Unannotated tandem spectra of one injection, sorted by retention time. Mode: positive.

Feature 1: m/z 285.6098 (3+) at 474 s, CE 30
|ProductMz|Abundance|
|---|---|
|140.1439|100|
|464.4180|31|
|165.0906|19|
|603.5496|13|
|141.1473|11|
|302.2832|11|
|251.1270|11|
|269.1361|10|
|576.5447|10|
|465.4249|7|
|205.1227|6|
|70.6331|6|
|223.1329|5|
|490.4361|4|

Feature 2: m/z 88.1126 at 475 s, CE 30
|ProductMz|Abundance|
|---|---|
|70.0662|100|
|72.9988|9|

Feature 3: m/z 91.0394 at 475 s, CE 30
|ProductMz|Abundance|
|---|---|
|72.0816|100|
|59.0307|20|
|69.9473|16|
|77.0415|12|
|73.0467|11|
|70.0662|6|
|65.0394|4|

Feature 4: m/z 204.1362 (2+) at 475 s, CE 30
|ProductMz|Abundance|
|---|---|
|120.0811|100|
|84.0812|34|
|129.1023|32|
|260.1956|18|
|86.0970|18|
|147.1125|11|
|243.1699|11|
|121.0845|7|
|103.0550|6|
|128.9508|4|

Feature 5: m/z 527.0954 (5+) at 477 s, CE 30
|ProductMz|Abundance|
|---|---|
|657.3198|100|
|795.4645|36|
|658.3246|32|
|795.9502|31|
|695.8975|31|
|399.2341|27|
|629.3314|24|
|687.3844|24|
|621.3549|24|
|621.6929|24|
|759.9304|22|
|622.3550|21|
|696.4006|20|
|760.4473|20|
|659.0518|15|
|615.3465|15|
|686.8950|14|
|216.1353|13|
|597.3364|13|
|827.4192|12|
|672.8898|12|
|573.3407|12|

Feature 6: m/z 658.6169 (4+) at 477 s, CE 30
|ProductMz|Abundance|
|---|---|
|658.6174|100|
|795.4620|75|
|795.9503|65|
|654.6127|47|
|759.9489|46|
|695.8911|44|
|696.4000|39|
|654.8616|38|
|760.4431|38|
|796.4625|36|
|931.5275|35|
|731.4050|34|
|654.3575|32|
|914.4602|31|
|528.2789|30|
|932.5267|30|
|626.8564|27|
|827.4169|27|
|626.6039|25|
|731.9194|24|
|654.1211|22|
|932.0442|22|

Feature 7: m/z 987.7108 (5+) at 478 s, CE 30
|ProductMz|Abundance|
|---|---|
|1146.0896|100|
|1145.8320|98|
|1145.6113|79|
|1146.3472|57|
|887.9506|41|
|1146.6050|39|
|888.4599|38|
|984.7252|36|
|1106.5588|33|
|1105.5341|32|
|1145.3539|30|
|1052.5485|30|
|1141.6132|29|
|944.5009|28|
|1289.3802|27|
|1141.3572|26|
|976.5112|25|
|1052.0629|25|
|1141.8328|23|
|1775.9661|22|
|1313.3788|22|
|1774.9618|21|

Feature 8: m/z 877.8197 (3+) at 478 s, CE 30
|ProductMz|Abundance|
|---|---|
|877.8286|100|
|835.4664|44|
|835.1267|39|
|835.7870|35|
|872.4788|33|
|872.1578|31|
|872.8177|23|
|873.1573|15|
|836.1301|12|
|829.4518|10|
|829.7997|9|
|873.4788|7|
|830.1119|6|
|866.8085|5|
|735.7278|5|
|1238.6715|5|
|800.1009|5|
|1117.5977|5|
|836.4542|4|
|829.1374|4|
|762.4001|4|
|399.2425|4|

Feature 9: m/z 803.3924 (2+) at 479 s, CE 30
|ProductMz|Abundance|
|---|---|
|129.1030|100|
|1251.5502|60|
|1077.4977|34|
|1252.5549|30|
|1164.5177|19|
|1364.6283|15|
|337.2244|14|
|1078.5031|13|
|355.2363|12|
|1365.6248|10|
|242.1521|9|
|750.3460|8|
|1165.5438|7|
|197.1646|6|
|1253.5659|6|
|130.1057|5|
|327.2380|5|
|311.1689|4|

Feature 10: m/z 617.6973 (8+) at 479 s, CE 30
|ProductMz|Abundance|
|---|---|
|569.2590|100|
|888.4574|66|
|887.9553|58|
|821.4470|46|
|977.5261|39|
|886.3763|37|
|570.2542|34|
|773.3174|34|
|592.3143|33|
|835.4456|29|
|530.1975|28|
|1105.5764|28|
|1319.6768|27|
|836.4313|26|
|592.6425|25|
|3102.8176|25|
|774.3179|23|
|351.1566|23|
|692.3915|23|
|2248.8975|23|
|747.4302|23|
|716.0679|22|

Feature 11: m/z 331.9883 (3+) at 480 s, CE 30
|ProductMz|Abundance|
|---|---|
|140.1437|100|
|603.5610|19|
|715.6885|19|
|427.9155|14|
|98.9852|14|
|141.1468|10|
|428.4121|9|
|716.6882|9|
|371.8502|8|
|604.5637|7|
|464.4170|5|
|169.0865|5|
|173.1285|4|
|372.3532|4|
|742.6948|4|

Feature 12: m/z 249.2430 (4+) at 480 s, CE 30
|ProductMz|Abundance|
|---|---|
|140.1438|100|
|464.4170|28|
|358.3424|19|
|576.5448|17|
|161.0964|11|
|302.2793|11|
|358.8450|10|
|141.1470|8|
|302.7836|7|
|204.1399|6|
|465.4154|6|
|490.4361|6|
|603.5604|6|
|220.9084|4|

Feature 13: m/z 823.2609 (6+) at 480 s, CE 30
|ProductMz|Abundance|
|---|---|
|888.4620|100|
|887.9755|78|
|886.3731|74|
|887.3618|41|
|888.9579|39|
|985.5172|39|
|835.4455|34|
|773.3174|31|
|1105.5415|30|
|719.4053|28|
|835.9496|27|
|530.1974|26|
|1052.5459|25|
|569.2610|24|
|930.4808|24|
|976.5123|24|
|592.3142|23|
|985.0479|23|
|1106.5532|21|
|788.9076|21|
|889.4629|20|
|844.4498|20|

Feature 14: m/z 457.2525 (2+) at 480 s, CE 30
|ProductMz|Abundance|
|---|---|
|86.0969|100|
|70.0662|55|
|185.1643|52|
|148.0611|27|
|213.1583|26|
|171.1132|17|
|242.1511|16|
|72.0817|15|
|70.1909|14|
|356.1971|14|
|328.1495|11|
|346.1616|10|
|243.1087|10|
|199.1088|10|
|84.0454|9|
|130.0508|9|
|249.1100|9|
|74.0608|6|
|97.7345|5|
|101.0718|5|
|87.1005|5|
|539.4410|5|

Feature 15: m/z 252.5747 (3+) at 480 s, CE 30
|ProductMz|Abundance|
|---|---|
|58.0659|100|
|140.1440|56|
|98.9844|46|
|477.4427|20|
|365.3141|17|
|308.7931|13|
|57.0709|13|
|197.1173|11|
|70.2479|10|
|503.4528|6|
|235.1316|5|
|289.0477|5|
|195.1013|5|
|141.1470|5|
|62.8582|5|
|317.1470|4|
|63.6613|4|
|131.9765|4|
|125.2147|4|
|201.9311|4|

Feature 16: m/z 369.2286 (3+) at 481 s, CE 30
|ProductMz|Abundance|
|---|---|
|86.0969|100|
|156.0778|64|
|129.1019|49|
|110.0719|21|
|173.1285|19|
|84.0819|14|
|465.2821|12|
|255.1467|12|
|97.7281|9|
|242.1873|7|
|211.1453|7|
|280.1289|6|
|526.0652|6|
|229.1443|6|
|310.2132|6|
|201.1252|6|
|457.2766|5|
|538.5272|5|
|978.9774|5|
|89.9932|5|
|241.3494|5|
|324.0667|5|

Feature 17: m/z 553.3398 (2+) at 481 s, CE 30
|ProductMz|Abundance|
|---|---|
|156.0776|100|
|129.1021|49|
|86.0968|46|
|110.0719|33|
|255.1467|17|
|465.2821|16|
|84.0819|14|
|201.1252|9|
|792.4717|8|
|365.2876|7|
|173.1307|6|
|708.2812|6|
|664.3796|6|
|766.4697|6|
|396.7425|6|
|120.0811|6|
|321.2468|5|
|487.5237|5|
|290.5450|5|
|393.2134|5|
|172.1581|5|
|93.3583|5|

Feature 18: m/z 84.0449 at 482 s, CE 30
|ProductMz|Abundance|
|---|---|
|84.0454|100|
|56.0502|17|
|55.0551|4|
|71.9530|1|

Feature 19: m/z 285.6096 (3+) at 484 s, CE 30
|ProductMz|Abundance|
|---|---|
|140.1439|100|
|464.4176|28|
|603.5509|16|
|576.5443|11|
|302.2799|11|
|141.1470|9|
|465.4252|8|
|251.1281|7|
|165.0907|6|
|358.3427|5|
|604.5601|4|

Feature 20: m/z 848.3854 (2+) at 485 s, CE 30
|ProductMz|Abundance|
|---|---|
|716.3379|100|
|944.4440|80|
|1116.4982|60|
|1301.5863|55|
|829.4285|42|
|279.0998|37|
|1372.6482|35|
|945.4597|33|
|296.1248|31|
|717.3407|30|
|262.0726|30|
|1273.5902|29|
|136.0765|28|
|1373.6542|27|
|1302.5742|26|
|1173.5150|24|
|1117.4868|23|
|186.0882|22|
|214.1188|20|
|1274.5754|17|
|173.0558|17|
|237.0860|17|

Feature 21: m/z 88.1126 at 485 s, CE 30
|ProductMz|Abundance|
|---|---|
|70.0662|100|
|72.9988|9|

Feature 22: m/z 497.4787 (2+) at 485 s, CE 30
|ProductMz|Abundance|
|---|---|
|140.1439|100|
|854.8109|27|
|742.6897|24|
|855.8049|12|
|70.0662|8|
|497.4746|8|
|441.4159|8|
|603.5604|8|
|141.1470|7|
|715.6685|7|
|743.6848|6|
|86.0969|6|
|120.0811|5|
|604.5601|4|
|949.1160|4|

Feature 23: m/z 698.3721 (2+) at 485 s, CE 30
|ProductMz|Abundance|
|---|---|
|698.3769|100|
|616.8449|46|
|136.0759|29|
|689.8586|24|
|617.3494|21|
|690.3573|16|
|608.3278|15|
|225.1699|15|
|970.5204|13|
|827.4420|13|
|1239.6235|12|
|599.8089|11|
|157.1075|11|
|608.8262|11|
|279.0956|10|
|600.3108|10|
|609.3394|10|
|352.1575|10|
|569.3127|9|
|1126.5458|9|
|545.6979|9|
|391.8857|8|

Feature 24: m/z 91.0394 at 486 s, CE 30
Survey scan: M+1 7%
|ProductMz|Abundance|
|---|---|
|72.0817|100|
|59.0308|27|
|73.0461|12|
|77.0415|11|
|70.0662|8|
|65.0394|6|
|58.0344|6|

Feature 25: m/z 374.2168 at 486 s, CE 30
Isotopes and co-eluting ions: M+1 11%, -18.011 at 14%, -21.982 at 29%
|ProductMz|Abundance|
|---|---|
|86.0970|100|
|98.9845|96|
|88.0762|73|
|169.0869|68|
|215.1383|59|
|111.8533|43|
|197.1305|39|

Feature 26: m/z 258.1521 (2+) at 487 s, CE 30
|ProductMz|Abundance|
|---|---|
|120.0811|100|
|237.1344|23|
|110.0718|21|
|269.1628|17|
|86.0969|11|
|166.0627|11|
|113.0602|10|
|368.2321|9|
|121.0846|8|
|101.0602|7|
|220.1071|7|
|111.0443|5|
|193.1237|5|

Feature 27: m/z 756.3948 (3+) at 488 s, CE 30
|ProductMz|Abundance|
|---|---|
|185.1286|100|
|216.1362|56|
|157.1339|49|
|276.1328|49|
|284.1970|38|
|335.1956|19|
|1417.7140|18|
|240.1342|14|
|448.2764|13|
|248.1617|13|
|165.1027|12|
|1426.1047|12|
|932.5033|12|
|750.3849|12|
|171.1131|11|
|239.1771|11|
|440.9148|11|
|451.0983|11|
|664.8344|11|

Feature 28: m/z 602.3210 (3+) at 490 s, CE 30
|ProductMz|Abundance|
|---|---|
|129.1029|100|
|315.1687|44|
|226.1194|27|
|520.2432|23|
|240.1342|16|
|277.1206|14|
|572.3005|13|
|249.1249|13|
|405.2101|11|
|685.3951|10|
|376.1863|10|
|1078.4385|8|
|443.2599|8|
|872.4516|7|
|503.2171|7|
|521.2463|7|
|243.1338|7|
|754.4566|7|
|298.1404|7|
|373.2282|7|
|258.1612|6|
|276.1692|6|

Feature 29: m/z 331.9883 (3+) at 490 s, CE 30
|ProductMz|Abundance|
|---|---|
|140.1439|100|
|715.6729|20|
|603.5488|17|
|371.8511|13|
|427.9153|12|
|716.6895|9|
|98.9845|8|
|141.1470|8|
|604.5621|8|
|428.4133|7|
|372.3474|6|
|464.4182|4|
|169.0872|4|
|741.6910|4|

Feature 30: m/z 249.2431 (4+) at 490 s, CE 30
|ProductMz|Abundance|
|---|---|
|140.1433|100|
|464.4171|27|
|358.3416|19|
|576.5448|16|
|302.2792|10|
|141.1470|9|
|358.8432|9|
|603.5604|7|
|213.1144|7|
|490.4361|7|
|577.5435|7|
|465.4249|7|
|157.0869|5|
|231.1244|5|
|302.7836|5|
|161.0966|5|
|602.5631|4|
|175.0983|4|
|245.7217|4|

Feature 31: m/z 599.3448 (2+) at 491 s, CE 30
|ProductMz|Abundance|
|---|---|
|129.1023|100|
|84.0812|41|
|209.0914|34|
|240.1340|32|
|260.1961|29|
|239.1497|23|
|226.1179|20|
|339.1994|19|
|372.1894|17|
|86.0968|16|
|371.2314|16|
|243.1446|14|
|184.1080|13|
|183.1495|12|
|388.2542|11|
|370.2440|10|
|101.0718|9|
|257.1609|9|
|211.1453|8|
|198.1238|8|
|601.3024|8|
|354.1781|7|

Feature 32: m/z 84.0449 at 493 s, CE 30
|ProductMz|Abundance|
|---|---|
|84.0454|100|
|56.0506|18|
|55.0552|6|

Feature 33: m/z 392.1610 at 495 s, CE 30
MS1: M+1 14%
|ProductMz|Abundance|
|---|---|
|392.1653|100|
|374.1530|97|
|149.0231|18|
|375.1578|12|
|263.0481|7|

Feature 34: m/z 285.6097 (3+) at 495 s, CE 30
|ProductMz|Abundance|
|---|---|
|140.1440|100|
|464.4173|25|
|603.5590|15|
|576.5443|11|
|141.1470|10|
|302.2795|8|
|358.3427|8|
|70.4533|8|
|465.4249|7|
|165.0907|7|
|251.1284|6|
|302.7836|6|
|604.5601|5|
|123.0803|4|
|269.1372|4|

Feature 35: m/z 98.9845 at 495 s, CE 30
|ProductMz|Abundance|
|---|---|
|98.9845|100|
|71.0499|1|
|81.0706|1|
|55.0551|1|
|70.0662|1|
|83.0861|1|
|88.0221|1|
|67.8803|1|
|80.1107|1|

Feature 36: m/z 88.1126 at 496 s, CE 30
|ProductMz|Abundance|
|---|---|
|70.0662|100|
|72.9988|9|
|56.0506|4|
|69.0705|4|

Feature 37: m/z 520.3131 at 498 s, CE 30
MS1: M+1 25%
|ProductMz|Abundance|
|---|---|
|115.0564|100|
|159.0830|54|
|203.1086|19|
|114.0597|18|
|89.0603|9|
|133.0675|7|
|158.0870|7|
|117.0917|4|

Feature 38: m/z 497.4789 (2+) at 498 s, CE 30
|ProductMz|Abundance|
|---|---|
|140.1439|100|
|854.8149|35|
|742.6902|23|
|855.8147|13|
|603.5463|9|
|441.4159|8|
|715.6685|8|
|141.1470|7|
|497.4746|7|
|743.6848|6|

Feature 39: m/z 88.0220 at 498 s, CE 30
|ProductMz|Abundance|
|---|---|
|70.0662|100|
|72.9987|9|
|69.0706|9|
|56.0506|5|

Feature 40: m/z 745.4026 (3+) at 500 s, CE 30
|ProductMz|Abundance|
|---|---|
|200.1042|100|
|201.0881|71|
|183.1498|71|
|778.3771|55|
|218.1142|46|
|211.1460|38|
|865.4081|35|
|803.4385|35|
|433.2109|32|
|667.3290|32|
|847.4136|32|
|186.1238|28|
|803.9355|28|
|416.2137|25|
|524.2844|25|
|794.9316|25|
|794.4429|25|
|171.1131|25|
|661.3525|25|
|910.0157|24|
|524.7856|23|
|358.2139|23|

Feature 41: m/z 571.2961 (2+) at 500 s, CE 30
|ProductMz|Abundance|
|---|---|
|201.1222|100|
|229.1174|68|
|743.3666|47|
|628.3360|47|
|442.2789|36|
|842.4380|33|
|300.1569|27|
|913.4761|22|
|143.1188|22|
|744.3585|17|
|629.3343|14|
|86.0969|9|
|175.1203|9|
|914.4846|9|
|425.2494|7|
|171.1131|6|
|969.1454|6|
|453.7451|5|
|284.2698|5|
|843.4270|5|
|596.8799|5|
|193.3275|5|

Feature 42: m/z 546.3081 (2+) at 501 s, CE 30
|ProductMz|Abundance|
|---|---|
|86.0969|100|
|157.1334|61|
|185.1282|32|
|129.1022|22|
|204.1342|19|
|315.1312|19|
|136.0758|18|
|794.4050|14|
|244.0926|12|
|478.1961|11|
|407.1586|10|
|278.1114|9|
|249.1612|8|
|461.1686|7|
|84.0819|7|
|317.2170|7|
|242.1873|7|
|428.2176|7|
|591.2767|6|
|199.1807|6|
|795.3997|6|
|631.3456|6|

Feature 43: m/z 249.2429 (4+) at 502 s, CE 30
|ProductMz|Abundance|
|---|---|
|140.1439|100|
|464.4188|26|
|358.3424|22|
|576.5447|14|
|302.2791|11|
|141.1470|10|
|358.8459|10|
|70.0609|8|
|465.4265|8|
|603.5627|8|
|157.0497|7|
|245.7216|6|
|302.7836|6|
|161.0966|5|
|577.5435|5|
|602.5630|4|
|490.4361|4|

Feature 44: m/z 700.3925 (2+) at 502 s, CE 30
|ProductMz|Abundance|
|---|---|
|794.4742|100|
|143.1189|57|
|191.1032|54|
|171.1131|51|
|230.1146|34|
|284.1244|31|
|101.0718|30|
|695.4083|30|
|301.1512|28|
|893.5278|27|
|320.2334|27|
|213.0879|26|
|795.4848|26|
|576.7413|23|
|342.0450|23|
|185.6791|23|
|222.3101|23|
|458.2427|22|
|97.7263|22|
|816.2028|21|

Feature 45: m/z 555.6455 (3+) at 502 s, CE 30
|ProductMz|Abundance|
|---|---|
|555.6487|100|
|495.6166|92|
|136.0762|84|
|620.3550|82|
|501.2955|57|
|495.9521|52|
|447.9436|49|
|538.8236|39|
|501.6256|38|
|620.8558|38|
|539.3222|37|
|489.2844|33|
|524.8199|32|
|606.8647|30|
|419.7474|26|
|501.9668|25|
|489.9420|21|
|606.3546|20|
|676.8975|20|
|549.9787|20|
|496.2980|19|
|550.3091|19|

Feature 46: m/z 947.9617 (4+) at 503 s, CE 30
|ProductMz|Abundance|
|---|---|
|316.1151|100|
|387.1514|60|
|288.1185|18|
|1371.6317|15|
|1272.5530|13|
|317.1201|12|
|943.4283|10|
|301.1510|10|
|1273.5438|9|
|388.1525|9|
|1143.5182|9|
|1470.6937|9|
|1372.6451|8|
|1336.7087|8|
|1144.5092|8|
|1102.5493|8|
|814.3920|7|
|369.1450|7|
|1015.4677|7|
|1471.7107|7|
|1135.5647|7|
|1102.2021|7|

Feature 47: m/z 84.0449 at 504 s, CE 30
|ProductMz|Abundance|
|---|---|
|84.0454|100|
|56.0506|18|
|55.0551|5|

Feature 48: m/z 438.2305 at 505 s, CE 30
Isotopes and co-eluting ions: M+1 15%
|ProductMz|Abundance|
|---|---|
|375.1646|100|
|393.1765|71|
|376.1656|9|
|394.1768|8|
|57.0709|6|

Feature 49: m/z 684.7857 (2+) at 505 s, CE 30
|ProductMz|Abundance|
|---|---|
|159.0925|100|
|133.0615|75|
|136.0758|67|
|247.1045|67|
|244.1076|64|
|230.0777|58|
|279.0998|42|
|130.0660|37|
|213.0521|33|
|104.0531|29|
|216.1135|27|
|251.1018|21|
|186.0873|21|
|399.1299|20|
|317.1253|20|
|132.0817|20|
|187.0860|19|
|188.0655|18|
|214.1183|16|
|229.0950|16|
|284.1062|15|
|212.0678|15|

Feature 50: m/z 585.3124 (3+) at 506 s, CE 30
|ProductMz|Abundance|
|---|---|
|228.0984|100|
|177.0863|90|
|590.8406|56|
|1178.6742|54|
|242.1122|49|
|589.8475|49|
|1025.4855|48|
|590.3369|46|
|159.0775|46|
|393.1764|44|
|216.1353|43|
|930.5619|42|
|617.2185|42|
|221.1265|39|
|554.6445|38|
|516.3042|38|
|328.6519|37|
|176.1069|37|
|224.1002|36|
|189.0872|36|
|129.1023|34|
|335.5626|33|

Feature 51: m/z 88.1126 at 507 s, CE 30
|ProductMz|Abundance|
|---|---|
|70.0662|100|
|72.9988|9|
|56.0506|5|

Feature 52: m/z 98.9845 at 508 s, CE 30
|ProductMz|Abundance|
|---|---|
|98.9845|100|
|71.0499|2|
|83.0861|1|
|70.0662|1|
|55.0551|1|
|81.0706|1|
|57.0345|1|

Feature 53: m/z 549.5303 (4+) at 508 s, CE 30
|ProductMz|Abundance|
|---|---|
|783.4095|100|
|625.3403|90|
|554.3101|78|
|425.2659|77|
|636.3248|72|
|665.3387|66|
|488.2902|60|
|156.0760|57|
|696.3832|52|
|288.2059|50|
|646.3527|47|
|682.3757|45|
|560.2744|45|
|568.7849|44|
|628.3023|43|
|627.8096|43|
|287.1507|42|
|641.7949|41|
|636.8123|37|
|2086.7747|35|
|417.2464|34|
|784.4087|34|

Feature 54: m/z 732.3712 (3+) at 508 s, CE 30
|ProductMz|Abundance|
|---|---|
|783.4062|100|
|646.3478|55|
|896.4949|48|
|665.3349|42|
|627.8062|40|
|784.4109|38|
|636.3052|38|
|696.3832|27|
|636.8123|26|
|425.2659|23|
|625.3403|21|
|759.4340|21|
|628.3172|19|
|287.1507|17|
|897.4927|17|
|908.4556|15|
|666.3491|14|
|559.3196|14|
|550.3214|12|
|965.4929|12|
|1059.5768|11|
|1117.5979|10|

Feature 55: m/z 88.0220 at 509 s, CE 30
|ProductMz|Abundance|
|---|---|
|70.0662|100|
|72.9988|10|
|69.0707|9|
|56.0505|5|

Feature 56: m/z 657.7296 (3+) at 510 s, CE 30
|ProductMz|Abundance|
|---|---|
|807.4894|100|
|807.9912|80|
|799.4995|39|
|812.4961|38|
|171.1135|35|
|808.4868|35|
|330.2056|34|
|199.1089|33|
|799.9838|32|
|713.4595|31|
|813.0076|31|
|822.0003|31|
|821.4867|28|
|713.9586|27|
|906.5627|20|
|898.5391|20|
|785.4933|20|
|762.4801|19|
|677.9175|18|
|678.4200|18|
|226.1182|18|
|822.4977|17|

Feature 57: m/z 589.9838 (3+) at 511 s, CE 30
|ProductMz|Abundance|
|---|---|
|242.1122|100|
|129.1023|99|
|1178.6742|93|
|191.1032|83|
|1456.7260|79|
|170.7718|56|
|126.6408|52|

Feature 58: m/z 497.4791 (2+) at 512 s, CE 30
|ProductMz|Abundance|
|---|---|
|140.1439|100|
|854.8182|29|
|69.7838|23|
|742.6914|18|
|855.8113|14|
|441.4159|11|
|603.5463|8|
|497.4851|7|
|715.6867|7|
|743.6848|6|
|141.1470|6|

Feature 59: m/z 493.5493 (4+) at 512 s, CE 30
|ProductMz|Abundance|
|---|---|
|807.4929|100|
|557.3552|61|
|622.3993|53|
|713.4582|51|
|713.9645|49|
|821.9835|49|
|799.4789|48|
|689.4120|48|
|821.4919|45|
|592.8890|45|
|762.9796|43|
|714.4534|43|
|771.9733|42|
|199.1807|41|
|171.1131|40|
|226.1183|40|
|1749.1240|40|
|771.4853|37|
|138.5047|31|
|141.8174|30|
|204.0929|29|

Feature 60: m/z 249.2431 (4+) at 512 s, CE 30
|ProductMz|Abundance|
|---|---|
|140.1440|100|
|464.4186|25|
|358.3428|15|
|576.5477|13|
|358.8448|10|
|302.2794|10|
|141.1466|9|
|465.4271|7|
|577.5417|7|
|603.5583|7|
|490.4361|6|
|161.0966|5|
|602.5631|5|
|245.7216|4|

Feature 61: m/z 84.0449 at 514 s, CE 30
|ProductMz|Abundance|
|---|---|
|84.0454|100|
|56.0506|19|
|55.0551|5|

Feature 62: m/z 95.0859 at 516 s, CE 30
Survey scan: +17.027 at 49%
|ProductMz|Abundance|
|---|---|
|95.0862|100|
|67.0552|90|
|55.0551|13|

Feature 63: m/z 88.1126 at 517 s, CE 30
|ProductMz|Abundance|
|---|---|
|70.0662|100|
|72.9987|10|

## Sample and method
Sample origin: Homo sapiens
Acquired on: Agilent 6545 QTOF
Preparation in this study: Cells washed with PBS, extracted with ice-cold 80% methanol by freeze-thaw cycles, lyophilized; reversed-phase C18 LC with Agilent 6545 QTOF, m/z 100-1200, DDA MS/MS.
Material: breast cancer cells
Strain: MDA-MB-231
Genotype: KDM2B knockdown (shKDM2B)
Extract: 80% methanol
Sample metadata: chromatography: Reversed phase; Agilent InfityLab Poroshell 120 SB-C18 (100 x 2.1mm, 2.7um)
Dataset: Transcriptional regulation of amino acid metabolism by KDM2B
